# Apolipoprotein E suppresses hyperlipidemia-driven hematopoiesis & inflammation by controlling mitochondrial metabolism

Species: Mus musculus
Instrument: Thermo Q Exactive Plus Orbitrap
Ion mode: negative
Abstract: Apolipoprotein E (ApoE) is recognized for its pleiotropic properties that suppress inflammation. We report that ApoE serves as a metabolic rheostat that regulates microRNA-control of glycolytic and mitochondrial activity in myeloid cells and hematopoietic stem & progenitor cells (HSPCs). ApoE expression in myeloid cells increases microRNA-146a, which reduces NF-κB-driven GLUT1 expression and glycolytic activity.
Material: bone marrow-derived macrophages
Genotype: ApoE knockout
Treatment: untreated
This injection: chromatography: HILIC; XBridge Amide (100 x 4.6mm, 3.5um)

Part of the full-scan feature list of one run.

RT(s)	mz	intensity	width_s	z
213	283.096	2.6e5	7	-
213	193.091	2.2e5	8	-
213	477.177	2.0e5	15	-
213	286.166	1.8e5	10	-
213	281.106	1.8e5	10	-
213	241.072	1.7e5	13	-
213	343.140	1.4e5	8	-
213	347.208	1.3e5	20	-
213	332.208	1.2e5	10	-
213	207.139	1.0e5	17	-
213	141.011	8.8e4	28	-
215	216.831	6.0e5	23	-
215	219.139	2.9e5	10	-
215	417.156	1.8e5	17	-
215	335.223	1.3e5	18	-
215	341.270	1.2e5	16	-
215	218.828	1.1e5	15	-
215	387.239	9.3e4	18	-
215	207.106	9.1e4	10	-
215	286.138	8.2e4	12	-
215	353.163	7.7e4	8	-
215	260.159	7.7e4	13	-
215	263.187	6.9e4	12	-
217	852.621	5.2e5	8	1
217	224.166	4.2e5	7	-
217	269.116	1.9e5	10	-
217	207.012	1.8e5	7	-
217	824.586	1.6e5	7	-
217	353.233	1.1e5	18	-
217	106.041	1.1e5	25	-
217	82.030	1.0e5	26	-
217	355.213	8.9e4	8	-
217	343.286	8.9e4	8	-
217	369.229	8.8e4	8	-
218	313.181	7.4e5	8	-
218	866.599	5.6e5	8	1
218	826.602	5.5e5	8	1
218	868.614	4.8e5	8	1
218	195.139	4.7e5	13	-
218	249.113	3.6e5	8	-
218	307.205	3.5e5	13	-
218	250.076	3.4e5	8	-
218	181.992	3.2e5	8	-
218	209.155	3.0e5	27	-
218	261.813	2.1e5	26	-
218	265.158	1.4e5	7	-
218	295.134	1.3e5	13	-
218	291.173	9.4e4	13	-
218	61.020	7.0e4	21	-
220	840.584	1.1e6	8	1
220	134.865	9.6e5	15	-
220	136.863	4.5e5	15	-
220	313.202	2.9e5	33	-
220	205.124	2.6e5	11	-
220	141.092	2.5e5	23	-
220	277.158	1.7e5	8	-
220	774.550	1.7e5	7	-
220	60.018	1.5e5	15	-
220	463.166	1.5e5	7	-
220	242.140	1.4e5	10	-
220	268.779	1.3e5	8	-
220	185.028	1.1e5	8	-
220	339.218	1.1e5	18	-
220	240.132	1.1e5	11	-
220	248.973	9.3e4	10	-
222	748.535	7.9e5	8	1
222	87.045	5.4e5	10	-
222	311.223	5.1e5	25	1
222	345.148	4.8e5	11	-
222	750.551	4.7e5	8	1
222	115.004	4.6e5	8	-
222	844.615	2.9e5	8	-
222	746.517	2.7e5	7	-
222	236.105	2.3e5	8	-
222	221.155	1.8e5	11	-
222	221.086	1.7e5	8	-
222	347.145	1.4e5	10	-
222	130.051	9.1e4	33	-
222	313.130	8.1e4	20	-
223	183.139	9.6e5	11	1
223	301.202	8.8e5	25	1
223	155.072	6.6e5	18	-
223	818.597	6.5e5	8	1
223	329.153	5.7e5	8	-
223	159.103	5.5e5	13	-
223	188.039	5.5e5	8	-
223	214.988	5.2e5	7	-
223	325.166	4.8e5	23	1
223	137.025	4.8e5	8	-
223	199.061	4.4e5	23	-
223	253.072	3.1e5	7	-
223	317.161	3.0e5	18	-
223	315.218	2.9e5	25	-
223	816.582	2.6e5	8	-
223	193.124	2.5e5	7	-
223	293.189	1.9e5	10	-
223	259.813	1.9e5	25	-
223	143.994	1.8e5	8	-
223	209.082	1.6e5	7	-
223	262.130	1.4e5	18	-
